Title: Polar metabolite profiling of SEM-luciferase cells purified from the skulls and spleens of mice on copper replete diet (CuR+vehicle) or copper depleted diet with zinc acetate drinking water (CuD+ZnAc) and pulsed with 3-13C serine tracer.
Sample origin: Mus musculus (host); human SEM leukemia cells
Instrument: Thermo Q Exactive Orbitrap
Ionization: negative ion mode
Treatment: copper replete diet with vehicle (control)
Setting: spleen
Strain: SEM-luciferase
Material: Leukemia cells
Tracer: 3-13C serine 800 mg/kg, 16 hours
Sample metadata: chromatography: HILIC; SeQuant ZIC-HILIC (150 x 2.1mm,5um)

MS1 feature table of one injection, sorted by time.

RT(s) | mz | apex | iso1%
691 | 709.116 | 3.8e5 | 47
691 | 633.130 | 3.7e5 | 39
691 | 256.971 | 2.7e5 | -
691 | 304.062 | 2.6e5 | -
691 | 278.999 | 1.7e5 | -
691 | 201.982 | 1.6e5 | -
691 | 244.953 | 1.4e5 | -
692 | 408.048 | 2.0e6 | -
692 | 562.950 | 1.0e6 | 24
692 | 614.151 | 6.7e5 | 18
692 | 306.571 | 3.1e5 | -
692 | 617.155 | 2.5e5 | -
692 | 231.015 | 2.2e5 | -
692 | 521.060 | 2.1e5 | -
692 | 382.966 | 1.7e5 | -
692 | 233.155 | 1.3e5 | -
693 | 111.009 | 3.4e6 | -
693 | 205.000 | 5.7e5 | -
693 | 246.062 | 3.3e5 | -
693 | 231.051 | 2.7e5 | -
693 | 144.997 | 2.1e5 | -
693 | 124.003 | 1.9e5 | -
693 | 148.965 | 1.9e5 | -
693 | 377.014 | 1.7e5 | -
694 | 123.009 | 3.6e6 | -
694 | 264.943 | 4.4e5 | -
694 | 272.993 | 2.5e5 | -
694 | 273.026 | 2.3e5 | -
694 | 366.971 | 2.1e5 | -
694 | 197.968 | 1.9e5 | -
694 | 237.125 | 1.9e5 | -
694 | 134.916 | 1.2e5 | -
695 | 138.971 | 4.1e5 | -
695 | 396.972 | 2.9e5 | -
695 | 425.039 | 2.1e5 | -
695 | 203.057 | 1.7e5 | -
695 | 154.981 | 1.5e5 | -
696 | 186.005 | 2.9e6 | 9
696 | 197.997 | 1.5e6 | -
696 | 142.015 | 1.4e6 | -
696 | 118.942 | 1.4e6 | -
696 | 78.959 | 1.1e6 | -
696 | 492.933 | 9.2e5 | -
696 | 216.910 | 6.4e5 | -
696 | 383.999 | 4.8e5 | -
696 | 762.100 | 4.1e5 | 47
696 | 434.039 | 2.1e5 | -
696 | 200.998 | 2.0e5 | -
696 | 331.032 | 1.8e5 | -
697 | 110.991 | 3.1e6 | -
697 | 194.928 | 8.7e5 | -
697 | 98.956 | 7.7e5 | -
697 | 229.047 | 4.1e5 | -
697 | 156.019 | 3.6e5 | -
697 | 154.985 | 2.2e5 | -
697 | 146.018 | 1.9e5 | -
697 | 539.071 | 1.4e5 | -
699 | 108.000 | 1.8e6 | -
699 | 247.058 | 9.5e5 | -
699 | 380.545 | 9.5e5 | -
699 | 261.073 | 8.4e5 | -
699 | 175.997 | 2.1e5 | -
700 | 198.063 | 4.8e5 | -
700 | 275.018 | 3.8e5 | -
700 | 171.140 | 2.7e5 | -
700 | 197.959 | 2.3e5 | -
700 | 198.018 | 2.1e5 | -
700 | 180.031 | 1.8e5 | -
700 | 297.244 | 1.4e5 | -
700 | 168.031 | 1.4e5 | -
701 | 333.047 | 3.6e6 | 15
701 | 87.009 | 1.6e6 | -
701 | 390.038 | 1.6e6 | -
701 | 365.037 | 1.1e6 | 15
701 | 191.011 | 9.1e5 | -
701 | 416.029 | 5.8e5 | -
701 | 374.043 | 4.0e5 | -
701 | 319.990 | 3.5e5 | -
701 | 407.029 | 3.4e5 | -
701 | 191.007 | 2.5e5 | -
701 | 159.067 | 2.2e5 | -
701 | 136.940 | 2.0e5 | -
701 | 164.036 | 1.8e5 | -
701 | 112.999 | 1.7e5 | -
701 | 130.088 | 1.7e5 | -
701 | 163.077 | 1.7e5 | -
701 | 108.022 | 1.5e5 | -
701 | 163.062 | 1.5e5 | -
702 | 141.020 | 6.0e5 | -
702 | 246.043 | 3.5e5 | -
702 | 371.976 | 3.0e5 | -
702 | 335.017 | 2.8e5 | -
702 | 232.001 | 2.5e5 | -
702 | 463.004 | 2.3e5 | -
702 | 415.032 | 2.0e5 | -
702 | 225.041 | 1.7e5 | -
702 | 127.052 | 1.7e5 | -
702 | 435.080 | 1.7e5 | -
702 | 167.035 | 1.5e5 | -
702 | 171.067 | 1.4e5 | -
703 | 372.972 | 1.1e6 | -
703 | 523.076 | 5.2e5 | -
703 | 170.010 | 3.8e5 | -
703 | 533.060 | 2.8e5 | -
703 | 200.009 | 2.7e5 | -
703 | 74.994 | 2.6e5 | -
703 | 373.024 | 2.6e5 | -
703 | 182.059 | 1.7e5 | -
704 | 87.009 | 1.9e6 | -
704 | 375.039 | 1.2e6 | -
704 | 126.989 | 1.2e6 | -
704 | 293.998 | 1.2e6 | -
704 | 169.000 | 6.3e5 | -
704 | 540.908 | 3.7e5 | -
704 | 252.982 | 3.7e5 | -
704 | 218.020 | 3.2e5 | -
704 | 353.006 | 2.5e5 | -
704 | 130.999 | 2.4e5 | -
704 | 310.968 | 2.4e5 | -
704 | 291.009 | 2.3e5 | -
704 | 135.971 | 1.8e5 | -
706 | 231.000 | 2.2e6 | -
706 | 213.002 | 7.8e5 | -
706 | 602.902 | 6.5e5 | -
706 | 269.950 | 6.4e5 | -
706 | 308.979 | 6.4e5 | -
706 | 288.988 | 4.6e5 | -
706 | 274.965 | 3.5e5 | -
706 | 410.961 | 3.2e5 | -
706 | 300.037 | 2.9e5 | -
706 | 127.990 | 2.5e5 | -
706 | 406.994 | 2.2e5 | -
706 | 233.031 | 2.0e5 | -
706 | 351.058 | 2.0e5 | -
706 | 202.036 | 2.0e5 | -
706 | 143.072 | 1.7e5 | -
706 | 365.055 | 1.7e5 | -
707 | 252.961 | 2.8e6 | -
707 | 392.905 | 2.4e6 | 17
707 | 273.465 | 1.7e6 | 32
707 | 111.020 | 1.5e6 | -
707 | 526.914 | 1.1e6 | -
707 | 696.962 | 7.5e5 | -
707 | 362.052 | 6.9e5 | -
707 | 547.937 | 6.7e5 | -
707 | 522.942 | 6.3e5 | -
707 | 505.433 | 6.0e5 | -
707 | 473.475 | 4.5e5 | 37
707 | 253.463 | 4.1e5 | -
707 | 424.966 | 3.6e5 | -
707 | 405.017 | 3.6e5 | -
707 | 270.949 | 3.3e5 | -
707 | 141.005 | 3.1e5 | -
707 | 275.013 | 3.1e5 | -
707 | 232.998 | 3.0e5 | -
707 | 442.976 | 2.2e5 | -
707 | 184.062 | 2.2e5 | -
707 | 520.918 | 2.0e5 | -
707 | 119.035 | 1.6e5 | -
707 | 259.055 | 1.4e5 | -
708 | 78.959 | 1.7e6 | -
708 | 191.013 | 1.2e6 | -
708 | 323.030 | 9.7e5 | -
708 | 358.961 | 5.1e5 | 49
708 | 550.936 | 3.6e5 | -
708 | 190.036 | 2.7e5 | -
708 | 359.956 | 2.6e5 | -
708 | 190.948 | 2.5e5 | -
708 | 112.041 | 2.2e5 | -
708 | 563.969 | 2.1e5 | -
708 | 156.013 | 1.7e5 | -
709 | 564.954 | 4.6e5 | -
709 | 463.987 | 4.5e5 | -
709 | 281.973 | 4.4e5 | -
709 | 265.468 | 4.4e5 | -
709 | 243.063 | 3.7e5 | -
709 | 319.032 | 3.3e5 | -
709 | 158.926 | 3.0e5 | -
709 | 114.996 | 3.0e5 | -
709 | 528.911 | 2.7e5 | -
709 | 600.946 | 2.7e5 | -
709 | 461.926 | 2.0e5 | -
710 | 493.947 | 2.3e6 | 49
710 | 562.986 | 7.7e5 | -
710 | 207.015 | 6.0e5 | -
710 | 295.996 | 3.5e5 | -
710 | 539.070 | 3.2e5 | -
710 | 230.459 | 2.7e5 | -
710 | 373.972 | 2.2e5 | -
710 | 129.092 | 1.5e5 | -
711 | 290.968 | 9.2e5 | -
711 | 112.988 | 8.4e5 | -
711 | 260.967 | 2.6e5 | -
711 | 123.994 | 2.5e5 | -
713 | 181.014 | 1.6e6 | -
713 | 269.213 | 3.1e5 | -
713 | 347.027 | 2.7e5 | -
714 | 359.027 | 1.5e6 | -
714 | 211.002 | 4.7e5 | -
714 | 297.913 | 3.9e5 | -
715 | 168.991 | 6.8e5 | -
715 | 321.047 | 5.8e5 | -
715 | 703.929 | 5.7e5 | -
715 | 92.998 | 4.7e5 | -
715 | 259.023 | 4.4e5 | -
715 | 351.460 | 4.3e5 | -
715 | 182.994 | 3.3e5 | -
716 | 127.004 | 2.5e6 | -
716 | 344.978 | 6.2e5 | -
716 | 461.904 | 4.3e5 | -
716 | 91.717 | 3.7e5 | -
716 | 115.040 | 1.8e5 | -
717 | 197.967 | 1.0e6 | -
717 | 153.947 | 8.2e5 | -
717 | 277.057 | 5.5e5 | -
717 | 137.998 | 4.7e5 | -
718 | 153.991 | 3.0e6 | -
718 | 604.072 | 1.4e6 | 30
718 | 198.060 | 1.1e6 | -
718 | 153.945 | 8.5e5 | -
718 | 95.014 | 5.4e5 | -
718 | 96.004 | 5.1e5 | -
718 | 124.003 | 4.6e5 | -
718 | 138.990 | 2.4e5 | -
719 | 135.987 | 3.4e6 | -
719 | 154.048 | 9.3e5 | -
719 | 476.896 | 4.4e5 | -
719 | 201.041 | 3.9e5 | -
721 | 139.994 | 3.5e6 | -
721 | 108.004 | 3.4e6 | -
721 | 219.969 | 2.4e6 | -
721 | 154.994 | 1.6e6 | -
721 | 421.064 | 1.0e6 | -
721 | 247.010 | 9.0e5 | -
721 | 154.985 | 7.5e5 | -
721 | 164.018 | 7.2e5 | -
721 | 212.003 | 6.2e5 | -
721 | 167.989 | 5.7e5 | -
721 | 305.052 | 4.9e5 | -
721 | 105.022 | 4.4e5 | -
721 | 98.991 | 4.3e5 | -
721 | 154.981 | 3.7e5 | -
721 | 360.972 | 3.4e5 | -
722 | 168.984 | 3.7e6 | -
722 | 154.997 | 2.7e6 | -
722 | 264.953 | 1.4e6 | -
722 | 126.986 | 1.2e6 | -
722 | 107.996 | 1.1e6 | -
722 | 474.898 | 7.5e5 | -
722 | 453.090 | 7.2e5 | -
722 | 418.964 | 4.6e5 | -
722 | 115.077 | 3.4e5 | -
722 | 84.976 | 2.5e5 | -
723 | 107.992 | 2.8e6 | -
723 | 125.007 | 2.8e6 | -
723 | 98.490 | 2.6e6 | -
723 | 197.975 | 2.3e6 | -
723 | 82.996 | 8.6e5 | -
723 | 198.019 | 4.9e5 | -
724 | 458.904 | 2.4e6 | 26
724 | 154.050 | 6.0e5 | -
724 | 124.998 | 5.7e5 | -
724 | 123.986 | 4.4e5 | -
724 | 215.986 | 4.0e5 | -
724 | 126.002 | 2.7e5 | -
724 | 106.966 | 2.3e5 | -
725 | 197.913 | 1.6e6 | -
725 | 83.014 | 6.7e5 | -
726 | 169.992 | 3.4e6 | -
726 | 236.998 | 5.9e5 | -
726 | 410.048 | 5.0e5 | -
726 | 274.473 | 5.0e5 | -
726 | 161.036 | 5.0e5 | -
726 | 483.983 | 3.0e5 | -
726 | 118.999 | 2.4e5 | -
728 | 252.468 | 1.2e6 | -
728 | 505.947 | 6.3e5 | -
728 | 73.030 | 4.1e5 | -
728 | 357.028 | 3.3e5 | -
729 | 264.976 | 8.8e5 | -
729 | 461.905 | 4.1e5 | -
729 | 124.023 | 4.0e5 | -
729 | 702.945 | 3.2e5 | -
729 | 259.978 | 2.8e5 | -
729 | 139.990 | 2.2e5 | -
730 | 260.475 | 1.1e6 | -
730 | 144.997 | 2.4e5 | -
731 | 402.012 | 2.9e6 | 9
731 | 85.030 | 2.4e6 | -
731 | 381.049 | 1.6e6 | 11
731 | 272.973 | 1.5e6 | 21
731 | 337.042 | 7.8e5 | -
731 | 521.958 | 7.2e5 | -
731 | 166.975 | 1.7e5 | -
731 | 351.058 | 1.7e5 | -
732 | 100.986 | 1.0e6 | -
732 | 461.059 | 6.8e5 | -
732 | 349.043 | 6.7e5 | -
732 | 259.985 | 5.0e5 | -
732 | 281.481 | 4.3e5 | -
732 | 380.053 | 3.7e5 | -
732 | 346.057 | 2.2e5 | -
733 | 269.458 | 3.8e5 | -
733 | 423.981 | 2.8e5 | -
733 | 174.017 | 2.4e5 | -
733 | 373.024 | 2.1e5 | -
735 | 230.530 | 3.0e6 | 32
735 | 130.999 | 3.4e5 | -
735 | 130.088 | 2.2e5 | -
735 | 402.047 | 2.2e5 | -
735 | 171.140 | 1.9e5 | -
735 | 562.001 | 1.8e5 | -
735 | 326.062 | 1.8e5 | -
735 | 207.030 | 1.7e5 | -
735 | 247.046 | 1.5e5 | -
735 | 155.990 | 1.5e5 | -
736 | 304.079 | 3.6e6 | 14
736 | 462.068 | 3.2e6 | 21
736 | 88.988 | 1.8e6 | -
736 | 319.032 | 9.4e5 | -
736 | 286.069 | 7.2e5 | -
736 | 267.073 | 4.9e5 | -
736 | 449.058 | 3.1e5 | -
736 | 191.029 | 2.6e5 | -
736 | 287.041 | 2.3e5 | -
736 | 211.002 | 2.3e5 | -
736 | 382.966 | 2.1e5 | -
736 | 484.050 | 2.1e5 | -
736 | 119.035 | 2.0e5 | -
736 | 124.003 | 1.9e5 | -
736 | 249.062 | 1.7e5 | -
737 | 116.983 | 3.2e6 | -
737 | 339.058 | 1.7e6 | 15
737 | 286.920 | 1.3e6 | -
737 | 259.046 | 7.4e5 | -
737 | 112.988 | 6.6e5 | -
737 | 103.004 | 4.3e5 | -
737 | 322.045 | 3.8e5 | -
737 | 257.031 | 3.8e5 | -
737 | 233.031 | 3.3e5 | -
737 | 190.036 | 2.5e5 | -
737 | 372.022 | 2.3e5 | -
737 | 110.036 | 2.3e5 | -
737 | 116.072 | 2.2e5 | -
738 | 191.013 | 2.8e5 | -
738 | 102.028 | 1.8e5 | -
738 | 81.046 | 1.6e5 | -
738 | 100.012 | 1.1e5 | -
739 | 307.990 | 3.1e5 | -
739 | 516.966 | 2.5e5 | -
739 | 168.031 | 1.7e5 | -
739 | 195.030 | 1.3e5 | -
739 | 227.022 | 1.3e5 | -
740 | 85.004 | 4.5e5 | -
740 | 80.012 | 2.5e5 | -
740 | 202.073 | 2.3e5 | -
740 | 219.051 | 2.3e5 | -
740 | 124.004 | 1.3e5 | -
740 | 150.002 | 1.1e5 | -
742 | 191.011 | 3.3e5 | -
742 | 595.976 | 1.9e5 | -
742 | 362.042 | 1.9e5 | -
742 | 182.059 | 1.5e5 | -
742 | 318.048 | 1.5e5 | -
742 | 136.004 | 1.2e5 | -
742 | 235.122 | 1.1e5 | -
742 | 193.062 | 1.1e5 | -
742 | 298.157 | 1.1e5 | -
743 | 197.997 | 9.1e5 | -
743 | 397.965 | 3.2e5 | -
743 | 187.025 | 2.9e5 | -
744 | 200.009 | 2.6e5 | -
744 | 194.046 | 1.7e5 | -
745 | 422.089 | 8.0e5 | 25
745 | 189.041 | 2.3e5 | -
745 | 121.041 | 2.1e5 | -
745 | 127.040 | 1.5e5 | -
745 | 225.041 | 1.2e5 | -
745 | 528.961 | 1.1e5 | -
746 | 383.048 | 4.8e5 | -
746 | 101.061 | 1.8e5 | -
746 | 435.079 | 1.6e5 | -
746 | 158.010 | 1.2e5 | -
746 | 230.980 | 1.1e5 | -
746 | 142.015 | 1.1e5 | -
746 | 104.036 | 1.1e5 | -
747 | 210.541 | 1.5e5 | -
747 | 91.030 | 1.1e5 | -
747 | 179.036 | 1.1e5 | -
749 | 197.980 | 4.8e5 | -
749 | 142.027 | 2.7e5 | -
749 | 293.016 | 2.5e5 | -
749 | 249.026 | 1.7e5 | -
749 | 337.332 | 1.6e5 | -
750 | 291.027 | 1.2e5 | -
751 | 117.020 | 1.6e6 | -
751 | 158.994 | 1.8e5 | -
752 | 125.900 | 1.9e5 | -
752 | 175.032 | 1.8e5 | -
752 | 382.024 | 1.4e5 | -
